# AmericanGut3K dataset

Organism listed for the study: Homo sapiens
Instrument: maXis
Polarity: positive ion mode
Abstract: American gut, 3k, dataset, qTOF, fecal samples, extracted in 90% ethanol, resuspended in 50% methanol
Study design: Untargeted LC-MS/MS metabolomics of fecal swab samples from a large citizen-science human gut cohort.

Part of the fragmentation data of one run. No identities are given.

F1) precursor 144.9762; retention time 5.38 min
Ion m/z,Rel. Int.
121.9655,100
131.9613,45
123.9628,2
122.9707,2
104.0072,2
121.9409,1
127.9691,1
81.9606,1
113.9640,1

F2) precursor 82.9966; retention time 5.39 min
Ion m/z,Rel. Int.
78.0006,100
82.9942,29
79.0020,24

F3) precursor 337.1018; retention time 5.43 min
Ion m/z,Rel. Int.
337.1018,100
160.9641,13
115.9596,12
316.0329,11
292.8907,10
332.8802,10
203.0233,9
254.8450,9
316.0692,8
178.1082,8
243.8504,8
186.8940,7
191.0218,7
308.8981,7
141.9539,7
174.0201,7
149.0772,7
176.9922,7
254.0552,7
175.9756,6
180.1475,6
314.8571,6
252.8915,6
314.1268,6
159.9689,6
228.8840,5
266.8759,5
286.2112,5
286.8839,5
225.0152,5
99.9889,5
208.8815,5
258.8647,5
260.8098,5
289.9242,5
269.8683,4

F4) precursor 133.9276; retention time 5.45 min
Ion m/z,Rel. Int.
123.9633,100
133.9252,68
92.9013,43
79.0521,10
115.9439,8
131.9569,8
86.0835,8
93.0719,8
114.9656,8
116.9762,8
124.9026,8
121.9650,7
89.0598,7
125.9380,7
120.9050,6
122.9697,5
124.9341,5

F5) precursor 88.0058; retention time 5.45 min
Ion m/z,Rel. Int.
86.0066,100
77.9989,91
82.9955,59
77.0000,46
88.0035,10
81.9954,9

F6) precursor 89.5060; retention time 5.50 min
Ion m/z,Rel. Int.
87.0040,100
77.9993,37
82.9965,13
77.0018,2
86.0071,2

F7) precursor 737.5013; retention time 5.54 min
Ion m/z,Rel. Int.
737.5085,100
176.1335,7
622.0233,7
554.6633,6
434.0913,6
596.3076,6
207.9726,6
264.8699,6
429.7874,6
369.7933,5
399.0004,5
193.1717,5
491.9908,5
711.0172,5
79.0218,5
494.8330,5
699.9079,5
129.0692,4
256.0080,4
327.0289,4
539.9879,4
715.9406,4
150.9981,4
461.7566,4
498.7001,4
532.9271,4
534.1647,4
574.5464,4
715.8907,4
572.5993,4
720.0048,4
419.0738,4
657.5475,4
676.8676,4
695.2267,4
197.1881,4

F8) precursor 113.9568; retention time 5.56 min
Ion m/z,Rel. Int.
90.9481,100
100.9428,57
108.9572,6
91.9474,4
100.0285,3
97.9688,2
107.9502,2
91.0001,2
82.9932,2

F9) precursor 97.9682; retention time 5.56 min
Ion m/z,Rel. Int.
87.0046,100
96.0092,64
77.9991,45
86.0056,13
97.9692,13
90.9491,11
77.9750,6
95.9887,4
89.9412,4
96.0445,4
96.0576,4

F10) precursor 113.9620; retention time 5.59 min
Ion m/z,Rel. Int.
113.9635,100
90.9481,45
100.9435,23
108.9559,1
91.9456,1
101.9385,1

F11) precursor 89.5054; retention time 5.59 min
Ion m/z,Rel. Int.
87.0040,100
77.9984,31
82.9958,6
86.0059,4
77.0007,3

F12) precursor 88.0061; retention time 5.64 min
Ion m/z,Rel. Int.
77.9985,100
86.0055,69
77.0004,39
82.9963,21
81.9983,8
